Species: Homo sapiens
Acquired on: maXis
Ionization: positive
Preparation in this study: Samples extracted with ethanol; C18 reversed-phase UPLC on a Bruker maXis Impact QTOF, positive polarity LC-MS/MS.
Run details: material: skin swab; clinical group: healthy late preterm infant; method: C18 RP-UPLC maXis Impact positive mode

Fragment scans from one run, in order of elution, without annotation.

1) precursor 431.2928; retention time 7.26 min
89.0657 = 4
107.0881 = 4
133.0894 = 6
205.0940 = 3
207.0606 = 5
233.0729 = 5
251.0812 = 4
277.1021 = 5
303.1234 = 3
321.1312 = 5
345.2393 = 4
371.2292 = 3
406.2632 = 6
411.3742 = 3
428.2823 = 64
428.7848 = 49
429.3321 = 100
431.2911 = 50

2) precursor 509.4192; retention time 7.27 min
71.0874 = 7
85.1037 = 14
89.0624 = 50
113.1366 = 6
117.0943 = 11
127.1507 = 8
133.0896 = 86
134.0929 = 8
177.1181 = 28
274.1880 = 5
283.1820 = 11
289.1704 = 11
327.2122 = 16
333.1943 = 14
362.2416 = 6
483.8010 = 8
507.2574 = 12
507.3459 = 100

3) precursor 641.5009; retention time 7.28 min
71.0881 = 5
85.1052 = 13
89.0625 = 57
111.1203 = 7
113.1375 = 5
117.0944 = 8
127.1502 = 9
131.0734 = 12
133.0898 = 100
134.0922 = 9
177.1171 = 43
221.1432 = 11
340.2319 = 6
459.2913 = 5
592.4030 = 5
638.4274 = 5
639.4246 = 25
641.4959 = 7

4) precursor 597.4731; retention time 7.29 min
85.1048 = 13
89.0631 = 56
127.1493 = 7
133.0894 = 100
134.0942 = 10
149.0651 = 12
177.1163 = 53
221.1450 = 13
233.0842 = 12
279.1468 = 11
295.1382 = 12
381.1081 = 17
415.2656 = 12
479.1779 = 9
559.3021 = 15
560.3090 = 8
577.3063 = 8
595.3975 = 27

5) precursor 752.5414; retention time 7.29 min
749.5225 = 2
752.5419 = 100

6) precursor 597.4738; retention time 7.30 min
71.0889 = 8
85.1044 = 11
89.0629 = 66
111.1210 = 7
113.1372 = 5
117.0962 = 7
133.0895 = 100
134.0930 = 8
177.1169 = 42
221.1424 = 12
233.0796 = 10
279.1465 = 10
295.1418 = 8
381.1065 = 9
415.2648 = 6
559.2960 = 13
560.3029 = 8
595.3871 = 14

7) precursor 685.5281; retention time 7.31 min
85.1044 = 8
89.0630 = 39
99.1216 = 6
117.0934 = 8
127.1504 = 8
133.0895 = 100
134.0908 = 8
177.1157 = 46
183.2155 = 8
221.1467 = 6
227.2466 = 6
265.1714 = 7
315.2980 = 6
355.2930 = 5
450.2951 = 7
682.4254 = 7
683.4481 = 8
685.5305 = 5

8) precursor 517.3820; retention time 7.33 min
89.0628 = 1
133.0903 = 2
177.1139 = 1
296.1989 = 1
333.1989 = 1
377.2282 = 1
515.3715 = 1
517.3856 = 100

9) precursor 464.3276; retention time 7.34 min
85.1044 = 34
89.0622 = 89
127.1520 = 7
133.0886 = 100
134.0913 = 8
177.1185 = 33
221.1458 = 9
239.1564 = 8
251.0928 = 7
252.1747 = 7
283.1806 = 18
333.1996 = 8
377.2242 = 8
389.2633 = 7
433.2018 = 12
447.2024 = 9
456.2059 = 14
461.3275 = 10

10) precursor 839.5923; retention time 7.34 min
133.0899 = 1
836.6429 = 1
839.5922 = 100

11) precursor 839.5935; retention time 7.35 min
133.0887 = 1
839.5927 = 100

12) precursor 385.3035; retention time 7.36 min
89.0626 = 1
133.0896 = 2
161.0663 = 2
163.0354 = 2
181.0479 = 1
183.0798 = 2
189.0502 = 2
207.0590 = 4
225.0697 = 1
233.0718 = 2
249.1245 = 1
251.0860 = 7
277.1021 = 4
321.1308 = 2
362.2419 = 5
362.7444 = 2
365.1601 = 1
385.3031 = 100

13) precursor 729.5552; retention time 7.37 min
85.1053 = 8
89.0630 = 33
99.1219 = 5
117.0940 = 13
127.1510 = 10
133.0898 = 100
134.0928 = 10
161.1209 = 6
177.1161 = 38
178.1202 = 5
183.2159 = 16
221.1438 = 12
227.2432 = 11
271.2718 = 7
315.2960 = 7
685.5356 = 5
726.4698 = 6
729.5504 = 6

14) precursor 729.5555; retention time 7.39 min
71.0884 = 6
85.1041 = 11
87.0475 = 6
89.0625 = 45
99.1201 = 9
113.1364 = 8
117.0933 = 7
127.1503 = 9
133.0897 = 100
134.0918 = 8
175.1032 = 6
177.1172 = 62
183.2142 = 18
221.1434 = 11
265.1727 = 7
271.2693 = 9
663.4841 = 6
729.5577 = 8

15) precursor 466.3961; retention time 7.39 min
71.0889 = 12
85.1048 = 12
89.0633 = 83
97.1043 = 6
127.1528 = 8
133.0896 = 100
144.0822 = 6
177.1187 = 35
195.1279 = 11
239.1538 = 6
249.0477 = 6
278.2539 = 7
283.1846 = 16
318.2143 = 14
333.1995 = 10
450.3721 = 20
456.2015 = 7
463.3191 = 8

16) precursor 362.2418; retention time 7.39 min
145.0207 = 3
161.0695 = 5
163.0358 = 4
181.0446 = 4
183.0809 = 3
189.0467 = 3
196.0912 = 3
207.0597 = 9
225.0710 = 4
233.0779 = 9
249.1234 = 3
251.0868 = 20
277.1033 = 9
318.2183 = 3
321.1320 = 8
340.2257 = 13
340.7298 = 6
362.2416 = 100

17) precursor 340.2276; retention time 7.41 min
105.0364 = 20
161.0692 = 7
163.0326 = 8
163.0791 = 20
181.0432 = 9
183.0839 = 7
189.0474 = 7
205.0968 = 8
207.0593 = 22
225.0698 = 5
227.1096 = 7
233.0755 = 16
249.1267 = 5
251.0867 = 34
277.1042 = 22
318.2140 = 19
321.1264 = 9
340.2266 = 100

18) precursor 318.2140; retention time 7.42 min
105.0378 = 9
106.0397 = 6
145.0229 = 6
149.0648 = 16
150.0665 = 17
161.0691 = 19
163.0345 = 11
181.0444 = 11
189.0500 = 10
205.0934 = 7
207.0578 = 24
227.1105 = 7
233.0747 = 23
251.0871 = 27
277.1016 = 20
296.1983 = 12
296.7027 = 6
318.2143 = 100

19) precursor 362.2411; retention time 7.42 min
100.9961 = 4
161.0692 = 5
163.0323 = 7
163.0795 = 4
181.0440 = 8
183.0817 = 4
189.0471 = 5
205.0931 = 4
207.0589 = 17
233.0734 = 8
251.0865 = 19
271.1400 = 6
274.1858 = 5
277.1034 = 18
278.1024 = 4
321.1300 = 9
340.2269 = 12
362.2406 = 100

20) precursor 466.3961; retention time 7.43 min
71.0897 = 10
85.1037 = 23
89.0631 = 92
113.1369 = 9
127.1528 = 8
133.0895 = 100
177.1159 = 27
180.9942 = 16
239.1539 = 19
283.1804 = 18
289.1700 = 10
296.2756 = 8
318.2134 = 18
333.1962 = 15
377.2262 = 10
403.3281 = 15
450.3712 = 12
463.3099 = 8

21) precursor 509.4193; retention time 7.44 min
71.0890 = 10
85.1048 = 21
89.0632 = 83
113.1362 = 9
117.0936 = 7
127.1515 = 7
133.0893 = 100
134.0925 = 6
177.1163 = 29
183.2173 = 7
239.1555 = 6
274.1880 = 7
283.1831 = 9
296.1996 = 41
296.7037 = 13
327.2074 = 12
441.1721 = 6
507.3227 = 16

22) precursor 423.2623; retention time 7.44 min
134.9874 = 10
152.9988 = 46
162.9837 = 32
180.9946 = 100
181.9984 = 5
199.0058 = 17
237.0589 = 5

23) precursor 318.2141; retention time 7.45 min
145.0228 = 7
149.0638 = 15
150.0676 = 18
161.0697 = 20
163.0311 = 9
181.0438 = 9
183.0796 = 6
189.0510 = 12
205.0970 = 13
207.0596 = 29
225.0725 = 6
227.1122 = 10
233.0758 = 18
251.0861 = 39
277.1027 = 25
278.1087 = 6
296.2006 = 23
318.2139 = 100

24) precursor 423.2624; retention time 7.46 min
134.9875 = 11
152.9989 = 51
162.9836 = 35
180.9945 = 100
181.9975 = 4
199.0056 = 18
237.0583 = 4

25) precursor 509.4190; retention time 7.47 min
71.0888 = 11
85.1042 = 16
89.0629 = 68
97.1045 = 5
99.1204 = 7
117.0956 = 8
133.0896 = 100
134.0935 = 6
177.1168 = 31
183.2168 = 9
227.2404 = 5
274.1865 = 9
283.1853 = 7
296.2003 = 44
296.7031 = 12
327.2116 = 10
475.2827 = 5
507.3202 = 25

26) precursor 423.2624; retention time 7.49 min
89.0630 = 4
133.0903 = 3
134.9882 = 11
152.9991 = 52
154.0026 = 2
162.9832 = 36
180.9944 = 100
181.9984 = 4
199.0058 = 17
237.0591 = 4
311.1326 = 2

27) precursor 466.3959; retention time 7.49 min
71.0886 = 7
85.1057 = 20
89.0637 = 100
90.0656 = 5
121.1063 = 7
133.0896 = 95
134.0945 = 13
152.9987 = 6
162.9834 = 7
177.1162 = 24
180.9929 = 17
183.2147 = 8
195.1267 = 7
239.1563 = 9
252.1698 = 9
283.1807 = 13
399.3378 = 7
421.3553 = 5

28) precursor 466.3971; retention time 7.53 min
85.1030 = 18
89.0631 = 77
121.1062 = 6
133.0893 = 100
134.0935 = 8
157.1070 = 7
162.9842 = 8
177.1176 = 34
180.9936 = 29
195.1285 = 8
239.1484 = 6
252.1744 = 8
283.1822 = 14
287.2089 = 7
296.2043 = 6
318.2143 = 7
399.3372 = 8
463.3135 = 7

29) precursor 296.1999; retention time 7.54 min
100.9980 = 5
139.0550 = 7
145.0213 = 8
148.0599 = 8
161.0682 = 25
163.0320 = 22
181.0432 = 22
183.0861 = 20
189.0464 = 14
205.0956 = 27
207.0601 = 43
225.0726 = 6
233.0751 = 19
251.0863 = 46
259.0927 = 8
274.1872 = 14
277.1010 = 26
296.2016 = 100

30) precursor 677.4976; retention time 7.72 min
337.1122 = 21
338.1141 = 2
355.2885 = 1
365.1451 = 37
366.1508 = 6
675.4670 = 3
677.4956 = 100

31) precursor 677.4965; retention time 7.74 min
337.1123 = 14
338.1127 = 2
365.1443 = 29
366.1484 = 6
367.1467 = 1
631.4005 = 1
677.4965 = 100

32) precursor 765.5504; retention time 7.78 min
337.1105 = 4
449.2563 = 2
451.2778 = 1
762.4976 = 2
763.4921 = 2
765.5500 = 100

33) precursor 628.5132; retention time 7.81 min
89.0626 = 48
127.1519 = 23
133.0886 = 100
134.0910 = 14
135.1209 = 12
149.0642 = 15
177.1178 = 34
197.2366 = 17
261.1148 = 36
409.1338 = 44
410.1404 = 20
415.2663 = 13
507.2079 = 26
611.4907 = 32
612.4891 = 17
625.0610 = 15
625.3992 = 21
628.5132 = 16

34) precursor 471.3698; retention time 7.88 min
95.0874 = 3
159.1224 = 2
383.3396 = 4
425.3484 = 4
429.2884 = 3
451.3278 = 3
453.3527 = 11
454.3499 = 3
469.3448 = 5
471.3764 = 100

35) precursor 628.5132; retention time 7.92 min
89.0455 = 30
89.0628 = 27
121.0663 = 24
133.0889 = 94
165.0949 = 30
177.1173 = 100
197.2309 = 31
285.2878 = 26
289.2583 = 27
333.2856 = 24
415.2649 = 26
611.4649 = 25
625.0533 = 28
625.4005 = 29
625.4508 = 25

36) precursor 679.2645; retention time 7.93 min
337.1119 = 52
338.1146 = 9
365.1438 = 100
366.1491 = 23
367.1542 = 2
677.4966 = 73

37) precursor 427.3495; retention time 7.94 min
125.0989 = 4
145.1049 = 4
151.0797 = 4
157.1088 = 3
179.0779 = 3
187.1153 = 3
225.0830 = 5
273.2295 = 11
301.1472 = 3
381.3244 = 24
382.3318 = 12
411.3664 = 5
427.3441 = 100

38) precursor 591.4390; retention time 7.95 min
411.3714 = 100
412.3751 = 32
413.3774 = 5
429.3798 = 4
589.4426 = 37
591.4415 = 2

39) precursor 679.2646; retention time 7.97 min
337.1116 = 16
338.1143 = 3
365.1442 = 37
366.1468 = 8
677.4957 = 100

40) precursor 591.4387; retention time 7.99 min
411.3719 = 100
412.3729 = 33
413.3774 = 4
429.3854 = 4
589.4413 = 49
591.4453 = 4

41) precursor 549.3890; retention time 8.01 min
142.0637 = 1
230.1147 = 1
259.1184 = 1
337.1111 = 4
338.1204 = 2
421.2272 = 1
545.3993 = 1
546.4163 = 22
547.3765 = 4
547.4175 = 6
547.5090 = 1
549.3879 = 100

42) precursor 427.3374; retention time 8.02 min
95.0887 = 27
157.1046 = 26
213.1671 = 39
340.2821 = 72
381.3246 = 100
382.3228 = 35

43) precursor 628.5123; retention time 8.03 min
89.0615 = 58
113.1353 = 35
121.1013 = 36
133.0881 = 100
177.1169 = 75
221.1438 = 42
289.2523 = 39
333.2839 = 32
337.1094 = 47
439.3624 = 32
625.0424 = 56
625.4050 = 45
626.4307 = 37

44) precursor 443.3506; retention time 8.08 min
109.1033 = 5
121.1038 = 7
133.1040 = 6
149.1337 = 6
287.2085 = 5
407.3465 = 6
409.3726 = 6
425.3594 = 5
427.3315 = 12
441.3281 = 27
441.3841 = 8
443.3445 = 100

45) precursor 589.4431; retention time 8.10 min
317.1788 = 2
393.3627 = 2
411.3710 = 53
412.3738 = 14
413.3764 = 2
429.3802 = 3
587.4077 = 3
589.4394 = 100

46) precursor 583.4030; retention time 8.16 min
483.3737 = 4
484.3858 = 5
558.0297 = 6
580.3729 = 8
580.4365 = 4
581.3691 = 7
581.4129 = 6
583.4045 = 100

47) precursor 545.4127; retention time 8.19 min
337.1135 = 6
543.3519 = 3
543.3943 = 3
545.4123 = 100

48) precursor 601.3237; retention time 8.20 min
177.0323 = 2
179.0716 = 12
259.0388 = 14
260.0437 = 2
315.1028 = 34
316.1066 = 6
443.1905 = 2
445.2043 = 3
471.1858 = 11
472.1855 = 3
499.2534 = 11
500.2568 = 3
501.2664 = 5
527.2487 = 15
528.2501 = 4
545.2600 = 17
546.2641 = 4
601.3246 = 100

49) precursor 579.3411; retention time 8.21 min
152.9979 = 8
162.9826 = 6
180.9930 = 46
199.0040 = 10
216.9935 = 8
219.0084 = 9
235.0042 = 38
236.0091 = 4
237.0562 = 7
244.9892 = 18
263.0001 = 100
264.0039 = 10
275.0721 = 4
281.0091 = 5
319.0649 = 14
375.1267 = 5
393.1385 = 6
449.2039 = 7

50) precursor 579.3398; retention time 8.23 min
152.9975 = 6
162.9818 = 9
180.9933 = 45
199.0035 = 11
216.9929 = 7
219.0095 = 9
235.0045 = 32
237.0569 = 7
244.9889 = 20
262.9999 = 100
264.0025 = 7
281.0103 = 5
291.0679 = 4
293.1201 = 4
319.0638 = 15
375.1232 = 4
393.1379 = 4
449.2027 = 9

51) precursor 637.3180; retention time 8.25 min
147.1194 = 6
239.0532 = 3
295.1155 = 3
337.0302 = 24
338.0326 = 2
393.0938 = 34
394.0963 = 6
469.1285 = 5
525.1898 = 30
526.1934 = 9
581.2540 = 100
582.2578 = 31
583.2623 = 6
637.3174 = 42

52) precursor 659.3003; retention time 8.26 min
391.1691 = 1
583.2589 = 1
639.3179 = 1
656.4310 = 2
656.4827 = 2
657.4671 = 16
659.3007 = 100

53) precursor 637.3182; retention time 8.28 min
147.1197 = 7
239.0507 = 4
295.1155 = 2
337.0298 = 31
338.0333 = 3
393.0944 = 44
394.0981 = 6
469.1292 = 9
470.1298 = 2
525.1910 = 35
526.1961 = 11
527.1947 = 2
581.2535 = 100
582.2590 = 34
583.2610 = 5
637.3172 = 38

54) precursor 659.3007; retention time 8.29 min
136.0678 = 2
657.4664 = 18
659.2990 = 100

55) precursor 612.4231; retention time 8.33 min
127.1134 = 3
269.1421 = 4
283.2664 = 5
317.1823 = 6
609.4111 = 9
609.4651 = 4
610.4371 = 6
612.4262 = 100

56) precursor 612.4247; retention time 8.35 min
135.1190 = 3
269.1340 = 4
279.2364 = 4
283.2646 = 4
317.1776 = 3
389.1759 = 4
561.2535 = 4
609.3371 = 4
609.4357 = 10
609.9066 = 5
612.4257 = 100

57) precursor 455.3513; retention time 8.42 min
95.0879 = 48
119.0878 = 59
137.1006 = 48
137.1344 = 45
138.1361 = 40
147.1198 = 74
149.0587 = 54
149.1378 = 85
183.1082 = 38
189.1652 = 55
191.1469 = 62
395.3322 = 41
407.3338 = 39
437.3433 = 76
438.3508 = 52
439.3462 = 39
452.3208 = 46
453.3436 = 100

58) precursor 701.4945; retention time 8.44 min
87.0466 = 2
337.1067 = 3
365.1484 = 2
698.4888 = 2
699.4789 = 4
699.5212 = 2
701.4953 = 100

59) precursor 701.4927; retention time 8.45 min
175.1350 = 3
177.1147 = 3
365.1428 = 4
659.3010 = 2
699.4470 = 4
699.4841 = 5
701.4952 = 100

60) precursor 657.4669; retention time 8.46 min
309.2860 = 2
338.1169 = 2
339.1211 = 2
655.4437 = 3
657.4673 = 100

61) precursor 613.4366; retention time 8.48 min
203.0240 = 3
317.1737 = 5
337.1300 = 2
427.3680 = 2
451.2821 = 3
453.2830 = 2
459.2853 = 2
505.2959 = 2
610.4329 = 3
611.4161 = 22
611.9170 = 11
613.4391 = 100

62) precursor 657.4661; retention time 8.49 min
338.1164 = 4
339.1161 = 3
655.4612 = 6
657.4655 = 100

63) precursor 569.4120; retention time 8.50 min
123.1208 = 3
311.2958 = 3
337.1160 = 2
368.3586 = 13
369.3607 = 3
567.3602 = 2
567.4108 = 4
569.4113 = 100

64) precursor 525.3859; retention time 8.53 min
522.4020 = 3
522.6039 = 6
523.3734 = 14
525.3844 = 100

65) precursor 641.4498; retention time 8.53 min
639.3869 = 4
639.4310 = 9
641.4449 = 100

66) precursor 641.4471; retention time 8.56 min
305.1712 = 2
337.1099 = 2
638.4430 = 3
639.4281 = 3
641.4427 = 100

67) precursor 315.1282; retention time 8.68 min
105.0348 = 43
106.0402 = 5
149.0620 = 100
150.0653 = 14

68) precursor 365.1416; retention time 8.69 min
95.0893 = 6
109.1035 = 8
145.1014 = 12
243.1050 = 5
365.1416 = 100

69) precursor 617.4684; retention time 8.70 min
287.9500 = 4
291.9466 = 4
331.9586 = 7
351.9641 = 4
393.9789 = 18
411.9870 = 4
413.9890 = 10
415.9801 = 12
455.9941 = 15
457.9861 = 3
476.0016 = 23
477.9962 = 29
540.0145 = 89
541.0174 = 4
558.0248 = 24
615.4293 = 5
615.4630 = 4
617.4677 = 100

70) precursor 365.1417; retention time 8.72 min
81.0719 = 5
91.0550 = 6
131.0879 = 12
133.1031 = 9
145.1030 = 5
147.1170 = 5
159.1201 = 7
171.1179 = 5
173.1374 = 8
243.1000 = 10
365.1415 = 100

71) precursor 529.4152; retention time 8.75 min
527.3912 = 4
529.4165 = 100

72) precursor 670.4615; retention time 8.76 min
365.1491 = 3
389.2541 = 3
667.3919 = 4
667.4601 = 6
667.5067 = 8
668.4160 = 3
668.5316 = 8
670.4642 = 100

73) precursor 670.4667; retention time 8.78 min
117.0945 = 2
337.1063 = 2
667.4117 = 5
667.5099 = 6
668.4229 = 4
668.5305 = 3
670.4650 = 100

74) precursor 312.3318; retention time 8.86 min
88.0789 = 15
95.0496 = 5
105.0354 = 31
116.9719 = 4
135.0810 = 7
149.0618 = 49
312.3306 = 100
